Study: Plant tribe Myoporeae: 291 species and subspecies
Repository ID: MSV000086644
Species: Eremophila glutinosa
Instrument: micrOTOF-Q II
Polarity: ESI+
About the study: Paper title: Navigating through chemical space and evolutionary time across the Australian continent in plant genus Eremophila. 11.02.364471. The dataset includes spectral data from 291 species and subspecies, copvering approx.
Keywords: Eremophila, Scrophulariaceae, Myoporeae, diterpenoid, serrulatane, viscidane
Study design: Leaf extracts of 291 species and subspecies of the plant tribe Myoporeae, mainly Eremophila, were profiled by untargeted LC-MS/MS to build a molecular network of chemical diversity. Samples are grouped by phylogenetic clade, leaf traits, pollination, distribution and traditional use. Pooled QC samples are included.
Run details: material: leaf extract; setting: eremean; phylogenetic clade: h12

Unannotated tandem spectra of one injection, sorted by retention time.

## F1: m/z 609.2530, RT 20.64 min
591.2520,999 / 592.2635,409 / 531.2352,164 / 559.2255,147 / 593.2638,134 / 429.2764,57 / 515.2452,54 / 550.2630,51

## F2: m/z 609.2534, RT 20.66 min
591.2579,999 / 592.2599,313 / 593.2608,124 / 559.2302,121 / 531.2374,114 / 550.2711,67 / 549.2458,61 / 577.2330,53
560.2372,51 / 532.2439,49

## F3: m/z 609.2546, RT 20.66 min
591.2554,999 / 592.2611,353 / 531.2375,90 / 593.2601,68 / 532.2413,59 / 549.2476,58 / 559.2303,54 / 550.2555,52
521.2551,47 / 560.2482,44

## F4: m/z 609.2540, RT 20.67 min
591.2578,999 / 592.2600,303 / 531.2302,95 / 593.2589,93 / 577.2342,79 / 559.2298,74 / 531.3207,52 / 550.2518,50

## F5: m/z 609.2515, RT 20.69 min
591.2581,999 / 592.2620,410 / 531.2554,121 / 559.2362,113 / 593.2593,94 / 550.2564,81 / 549.2561,63

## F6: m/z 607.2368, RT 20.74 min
591.2588,999 / 592.2806,207 / 547.2327,202 / 559.2277,185 / 549.2438,182 / 297.2007,143 / 237.1444,138 / 269.2717,135
548.2344,133 / 473.2604,130 / 93.0727,128

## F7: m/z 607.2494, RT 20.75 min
607.2506,999 / 591.2576,677 / 547.2396,240 / 592.2542,163 / 531.2402,145 / 230.1009,128

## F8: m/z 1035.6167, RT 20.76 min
335.2224,999 / 317.2063,294 / 336.2277,250 / 337.2276,95 / 299.1938,63 / 271.2616,54 / 318.2243,54 / 333.1960,47
367.1988,46 / 319.2131,42 / 651.4197,39 / 205.1175,38 / 152.0966,36 / 331.2353,35

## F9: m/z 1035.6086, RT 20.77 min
335.2222,999 / 317.2076,204 / 336.2261,200 / 299.2460,99 / 299.2001,89 / 669.4346,56 / 300.1844,54 / 318.2169,49
331.1814,49 / 651.4568,40 / 113.0709,33 / 368.2428,30 / 319.2062,29 / 321.2385,29 / 109.1018,27 / 338.2644,26
149.0579,25 / 670.4396,25

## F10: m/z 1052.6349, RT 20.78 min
335.2185,999 / 336.2258,314 / 317.2117,116 / 669.4490,94 / 318.2547,66 / 300.2044,60 / 670.4529,53 / 318.2105,51
337.2119,47 / 701.4244,47 / 95.0796,44 / 299.2172,40 / 651.4125,40 / 670.6133,37

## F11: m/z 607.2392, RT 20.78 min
591.2584,999 / 591.3106,626 / 592.2677,387 / 547.2318,235 / 267.1990,226

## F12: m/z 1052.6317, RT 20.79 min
335.2213,999 / 336.2204,210 / 317.2053,154 / 669.4351,84 / 337.2459,73 / 299.2040,64 / 318.2170,53 / 701.4240,43
367.2109,39 / 702.4052,33 / 670.4185,32 / 123.1130,31 / 651.4540,31

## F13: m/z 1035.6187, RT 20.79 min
335.2213,999 / 317.2080,218 / 336.2243,205 / 299.2016,61 / 337.2181,55 / 205.1163,54 / 300.1967,42 / 318.2111,35
335.3293,34 / 367.2135,34 / 319.2298,26 / 703.4425,25 / 651.4088,24

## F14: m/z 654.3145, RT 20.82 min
637.3004,999 / 638.3067,320 / 581.2344,163 / 639.2900,96 / 582.2479,62 / 638.6010,57

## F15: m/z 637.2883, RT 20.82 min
581.2437,999 / 582.2386,268 / 525.1748,218 / 583.2463,97 / 393.0709,66 / 526.1724,54 / 582.3830,53 / 581.4830,49
577.0626,48

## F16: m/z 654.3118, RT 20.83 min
637.3019,999 / 638.3127,410 / 581.2271,246 / 639.3715,97 / 433.4604,66 / 637.5140,66 / 582.2441,62 / 639.3066,60

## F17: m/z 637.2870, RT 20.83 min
581.2411,999 / 582.2460,397 / 525.1819,121 / 583.2474,112 / 337.0353,82 / 255.2195,76 / 139.0755,63 / 393.0922,59
147.1183,56

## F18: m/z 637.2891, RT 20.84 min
581.2425,999 / 582.2464,291 / 525.1689,161 / 337.0232,69 / 583.2423,58 / 393.0848,49

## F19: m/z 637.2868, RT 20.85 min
581.2407,999 / 582.2510,390 / 525.1785,122 / 393.0710,85 / 393.1199,74 / 583.2388,70 / 581.4119,54 / 387.0601,51
299.1987,48 / 295.2267,47

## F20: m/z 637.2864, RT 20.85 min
581.2435,999 / 582.2469,460 / 393.0879,185 / 525.1752,159 / 583.2303,106 / 95.0895,87 / 544.9841,73 / 83.0447,68
299.1910,64

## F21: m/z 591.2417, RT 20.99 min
591.2566,999

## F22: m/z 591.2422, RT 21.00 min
313.1985,999

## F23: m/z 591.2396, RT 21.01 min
563.3627,999

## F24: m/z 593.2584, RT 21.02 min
591.2576,999 / 533.2681,118

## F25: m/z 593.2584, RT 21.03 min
591.2626,999 / 533.2568,207

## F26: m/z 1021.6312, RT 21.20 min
335.2199,999 / 317.2066,370 / 336.2267,246 / 669.4181,47 / 154.1010,43 / 299.1971,43 / 159.1271,36 / 651.4343,33
318.2217,32 / 652.3871,32 / 149.0665,30 / 522.0097,29

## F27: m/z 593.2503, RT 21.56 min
265.1909,999 / 136.0161,983

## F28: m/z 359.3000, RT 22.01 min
71.0863,999 / 95.0861,968 / 85.1011,934 / 81.0704,522 / 97.1015,434 / 109.1007,386 / 267.2675,323 / 83.0846,290
341.3000,257 / 111.1169,208 / 69.0697,206 / 67.0556,189 / 99.1167,171 / 57.0702,156 / 123.1176,141 / 285.2709,136
342.3343,110 / 113.1304,106 / 96.0849,101 / 72.0865,99 / 249.2622,91 / 117.0880,88

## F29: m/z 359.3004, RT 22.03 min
71.0851,999 / 85.1007,672 / 95.0863,570 / 97.1002,427 / 81.0700,410 / 109.1013,241 / 83.0848,203 / 123.1176,160
267.2632,151 / 67.0546,145 / 69.0698,132 / 341.3005,120 / 99.1172,116 / 111.1154,107 / 72.0899,95 / 285.2829,77
96.0890,72 / 127.1472,57 / 113.1358,56 / 89.0580,56 / 268.2636,55 / 82.0736,53

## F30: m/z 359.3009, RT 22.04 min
71.0849,999 / 95.0846,859 / 85.1011,828 / 83.0850,472 / 81.0688,460 / 109.1010,447 / 97.1009,223 / 267.2636,220
123.1161,200 / 67.0538,171 / 69.0698,167 / 111.1178,132 / 341.3064,114 / 137.1323,106 / 99.1191,94 / 342.3007,92
113.1321,78 / 125.1328,75 / 103.0720,74 / 268.2630,65 / 96.0886,63 / 89.0584,62

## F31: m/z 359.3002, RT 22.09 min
71.0851,999 / 95.0857,984 / 85.1016,776 / 109.1016,464 / 81.0693,420 / 97.0999,355 / 83.0857,295 / 267.2641,248
69.0719,180 / 137.1300,177 / 123.1175,162 / 341.3002,154 / 67.0585,145 / 72.0869,142 / 111.1149,129 / 99.1177,110
113.1342,102 / 75.0431,95 / 285.2771,94 / 151.1456,92 / 249.2556,79 / 84.0900,76

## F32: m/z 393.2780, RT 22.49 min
376.2574,999 / 377.2583,239 / 377.2996,232 / 302.1937,47 / 344.2439,38 / 173.1361,34

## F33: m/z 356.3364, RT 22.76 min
62.0594,999 / 71.0853,340 / 339.3310,305 / 85.1004,303 / 338.3369,232 / 95.0877,174 / 81.0676,135 / 340.3235,112
111.1200,99 / 83.0850,85 / 69.0685,72 / 123.1111,69 / 99.1156,53

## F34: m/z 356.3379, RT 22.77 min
62.0602,999 / 85.1014,298 / 71.0866,258 / 339.3301,222 / 338.3387,217 / 95.0864,191 / 83.0838,120 / 340.3331,115
81.0692,102 / 339.3861,78 / 109.1042,75 / 123.1182,73 / 67.0540,59 / 69.0713,48 / 338.3999,42 / 111.1175,40
133.0699,40 / 97.1020,33

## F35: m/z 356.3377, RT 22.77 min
62.0599,999 / 71.0846,284 / 85.1010,280 / 339.3231,272 / 95.0850,234 / 338.3407,226 / 109.1015,89 / 340.3227,84
81.0714,81 / 97.0990,73 / 83.0886,59 / 123.1184,54 / 338.4099,48 / 67.0530,43 / 99.1133,40 / 82.0732,34
125.1344,33 / 63.0634,31 / 113.1351,28 / 64.0614,24 / 72.0862,24 / 86.0983,24

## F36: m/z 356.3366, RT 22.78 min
62.0601,999 / 95.0842,321 / 71.0854,298 / 339.3228,278 / 85.1014,211 / 338.3376,192 / 81.0693,130 / 109.1000,119
83.0855,108 / 97.0993,95 / 340.3268,71 / 67.0541,64 / 69.0701,63 / 111.1180,58 / 63.0645,43 / 123.1188,42
99.1160,37 / 110.1033,32 / 137.1337,30 / 72.0877,27 / 86.1040,25 / 125.1333,24

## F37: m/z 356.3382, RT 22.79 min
62.0599,999 / 71.0854,283 / 339.3245,238 / 85.1012,223 / 338.3384,209 / 95.0856,155 / 81.0706,109 / 83.0847,82
340.3251,73 / 97.1006,63 / 109.1037,63 / 67.0518,58 / 69.0685,52 / 99.1165,44 / 123.1166,37 / 63.0620,34
111.1170,27 / 110.1033,23 / 113.1318,21 / 125.1286,18 / 137.1309,18 / 57.0696,17

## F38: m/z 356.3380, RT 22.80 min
62.0601,999 / 71.0859,272 / 85.1000,262 / 339.3257,232 / 338.3404,206 / 95.0850,193 / 83.0846,105 / 81.0695,89
69.0684,77 / 109.1008,75 / 340.3268,75 / 97.1005,61 / 67.0544,57 / 123.1165,35 / 111.1179,32 / 63.0638,31
113.1302,26 / 72.0882,25 / 99.1186,23 / 137.1368,21 / 57.0692,20 / 96.0881,15

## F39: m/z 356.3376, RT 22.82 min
62.0600,999 / 71.0850,291 / 339.3255,261 / 85.1004,247 / 95.0849,216 / 338.3390,179 / 81.0703,118 / 109.1015,99
83.0845,92 / 97.1007,72 / 340.3306,61 / 67.0536,57 / 99.1174,49 / 69.0703,44 / 123.1169,38 / 63.0649,28
111.1142,27 / 113.1311,27 / 57.0694,21 / 137.1338,17 / 86.1061,16 / 125.1329,13

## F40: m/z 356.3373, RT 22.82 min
62.0601,999 / 71.0848,354 / 339.3253,264 / 85.1003,243 / 95.0853,215 / 338.3389,205 / 81.0694,119 / 109.1012,102
123.1172,65 / 340.3269,62 / 97.1013,59 / 83.0865,56 / 67.0544,48 / 69.0693,45 / 63.0642,41 / 99.1171,34
113.1315,27 / 111.1167,26 / 57.0704,25 / 137.1305,22 / 125.1322,17 / 341.3366,15

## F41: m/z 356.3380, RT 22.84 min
62.0600,999 / 339.3266,271 / 71.0854,245 / 85.1008,223 / 338.3387,189 / 95.0856,172 / 109.0995,112 / 81.0697,91
83.0852,91 / 340.3277,77 / 67.0542,55 / 97.1019,53 / 69.0684,45 / 99.1160,41 / 123.1161,36 / 63.0638,31
111.1173,31 / 72.0892,18 / 125.1351,17 / 86.1044,17 / 137.1297,16 / 113.1303,12

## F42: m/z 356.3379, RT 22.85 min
62.0598,999 / 85.1007,276 / 339.3270,235 / 71.0855,231 / 338.3408,198 / 95.0856,188 / 81.0698,97 / 109.1004,93
83.0850,76 / 340.3279,70 / 99.1182,54 / 97.1001,53 / 69.0692,45 / 67.0542,43 / 123.1193,34 / 63.0621,31
111.1177,24 / 86.1037,17 / 137.1327,16 / 72.0877,14 / 113.1358,13 / 341.3238,11

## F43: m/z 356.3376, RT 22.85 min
62.0600,999 / 71.0850,259 / 85.1007,249 / 339.3266,243 / 95.0855,189 / 338.3390,167 / 109.1012,87 / 81.0700,82
97.1008,78 / 340.3255,72 / 83.0859,62 / 63.0621,58 / 99.1163,50 / 69.0701,44 / 67.0533,43 / 123.1163,41
111.1150,37 / 137.1319,23 / 125.1287,20 / 96.0886,19 / 113.1314,14 / 82.0702,13

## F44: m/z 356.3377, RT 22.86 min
62.0599,999 / 85.1005,234 / 339.3277,234 / 71.0852,217 / 338.3386,174 / 95.0849,164 / 109.1004,111 / 81.0690,107
97.1004,65 / 83.0854,63 / 340.3279,61 / 67.0538,55 / 123.1168,51 / 69.0699,41 / 111.1158,36 / 99.1168,35
63.0636,28 / 125.1317,18 / 113.1350,15 / 137.1294,14 / 127.1495,13 / 96.0868,12

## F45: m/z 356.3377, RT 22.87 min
62.0599,999 / 339.3273,315 / 71.0855,275 / 85.1010,227 / 338.3397,196 / 95.0854,160 / 109.1006,109 / 83.0853,96
81.0692,93 / 97.1011,73 / 340.3262,58 / 67.0549,53 / 69.0692,51 / 123.1179,49 / 99.1152,47 / 111.1151,39
63.0632,26 / 86.1027,23 / 72.0883,18 / 113.1310,16 / 137.1341,14 / 85.0658,13

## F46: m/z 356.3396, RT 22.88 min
62.0600,999 / 71.0850,305 / 85.1007,270 / 339.3275,254 / 95.0855,210 / 338.3407,207 / 81.0694,114 / 109.1005,109
83.0848,71 / 97.1013,71 / 340.3239,58 / 67.0546,57 / 69.0700,53 / 123.1155,52 / 99.1178,44 / 63.0635,37
111.1168,27 / 86.1046,20 / 113.1302,20 / 96.0893,19 / 72.0880,17 / 139.1490,16

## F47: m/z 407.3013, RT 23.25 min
179.1051,999 / 93.0666,174 / 161.1009,157 / 107.0844,143 / 121.0650,125 / 133.1002,118 / 180.1089,108 / 162.1015,95
135.1186,90 / 108.0907,79 / 95.0526,77 / 91.0539,71 / 161.1613,59 / 79.0529,58 / 327.2776,58 / 71.0803,55

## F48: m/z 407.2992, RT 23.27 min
179.1061,999 / 161.0993,342 / 133.0997,245 / 107.0868,215 / 93.0712,148 / 135.1128,148 / 123.0480,93 / 109.1018,62
121.0636,59 / 180.1151,56 / 123.1070,53

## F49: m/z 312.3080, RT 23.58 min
88.0765,999 / 74.0568,411 / 71.0841,294 / 102.0931,294 / 83.0814,280

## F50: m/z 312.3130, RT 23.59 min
88.0757,999 / 74.0575,504 / 116.1096,368 / 102.0883,306 / 85.1011,287 / 71.0820,278

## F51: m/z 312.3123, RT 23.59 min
88.0771,999 / 102.0895,992 / 85.1019,464 / 74.0608,347

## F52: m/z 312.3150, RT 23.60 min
88.0733,999 / 102.0880,856 / 89.0773,491

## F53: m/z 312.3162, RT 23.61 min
88.0794,999 / 102.0900,954 / 71.0915,544 / 83.0854,535 / 116.1061,508 / 71.0471,473 / 74.0594,446 / 157.1063,446

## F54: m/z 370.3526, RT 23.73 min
62.0599,999 / 71.0853,243 / 353.3487,203 / 85.1020,194 / 352.3526,166 / 81.0702,149 / 354.3466,140 / 97.1007,114
67.0572,80 / 83.0855,76 / 95.0876,75 / 69.0701,57 / 79.0629,56 / 123.1182,55 / 99.1160,54 / 57.0683,48
113.1339,47 / 111.1123,45

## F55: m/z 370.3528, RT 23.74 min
62.0603,999 / 353.3432,316 / 85.1010,261 / 71.0850,242 / 352.3549,188 / 95.0854,158 / 109.1011,121 / 81.0677,107
97.1012,94 / 123.1163,67 / 354.3340,66 / 99.1149,61 / 69.0708,53 / 86.1054,51 / 137.1324,46 / 67.0527,42
72.0876,39 / 63.0660,35 / 111.1165,29

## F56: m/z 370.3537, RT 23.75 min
62.0607,999 / 353.3453,470 / 71.0859,274 / 85.1014,273 / 352.3537,192 / 109.1015,185 / 95.0826,178 / 97.1034,102
69.0685,100 / 354.3420,97 / 81.0687,77 / 83.0833,73 / 123.1152,66 / 151.1470,66 / 67.0525,62 / 137.1343,57
99.1156,44 / 111.1160,43 / 81.0895,40 / 100.1210,38 / 113.1381,32 / 63.0612,29

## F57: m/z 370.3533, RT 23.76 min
62.0600,999 / 85.1008,274 / 353.3384,238 / 95.0849,203 / 352.3534,197 / 71.0861,188 / 109.1012,91 / 97.1029,86
123.1138,81 / 354.3573,81 / 83.0850,80 / 137.1327,77 / 81.0716,74 / 63.0637,45 / 355.3293,42 / 125.1378,40
69.0704,39 / 111.1156,32 / 72.0861,29 / 99.1148,28 / 84.0857,27 / 309.3212,24

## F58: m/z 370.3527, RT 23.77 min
62.0606,999 / 71.0848,347 / 352.3539,193 / 353.3440,167 / 85.1014,143 / 81.0690,135 / 95.0857,126 / 97.1021,91
109.1000,77 / 83.0842,71 / 67.0540,67 / 354.3471,62 / 123.1182,60 / 99.1173,60 / 72.0853,54 / 69.0667,52
57.0710,38 / 137.1314,31 / 63.0613,31 / 151.1432,30 / 355.3463,26 / 96.0878,25

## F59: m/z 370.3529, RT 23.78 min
62.0594,999 / 71.0863,212 / 353.3445,202 / 85.1009,194 / 352.3527,180 / 81.0701,146 / 109.0986,137 / 95.0852,124
83.0872,84 / 123.1160,55 / 69.0680,46 / 97.1004,41 / 67.0537,38 / 354.3527,36 / 113.1329,31 / 99.1180,22
63.0611,21 / 310.3187,21 / 72.0907,19

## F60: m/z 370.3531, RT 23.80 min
62.0605,999 / 71.0849,302 / 85.1004,292 / 95.0861,257 / 352.3514,229 / 353.3396,223 / 83.0865,110 / 81.0673,104
67.0543,99 / 354.3447,98 / 123.1168,87 / 109.1007,79 / 97.1014,48 / 111.1144,46 / 113.1292,40 / 63.0681,34
69.0753,33 / 127.1490,31 / 99.1174,29 / 68.0567,26 / 137.1307,25 / 86.1038,24
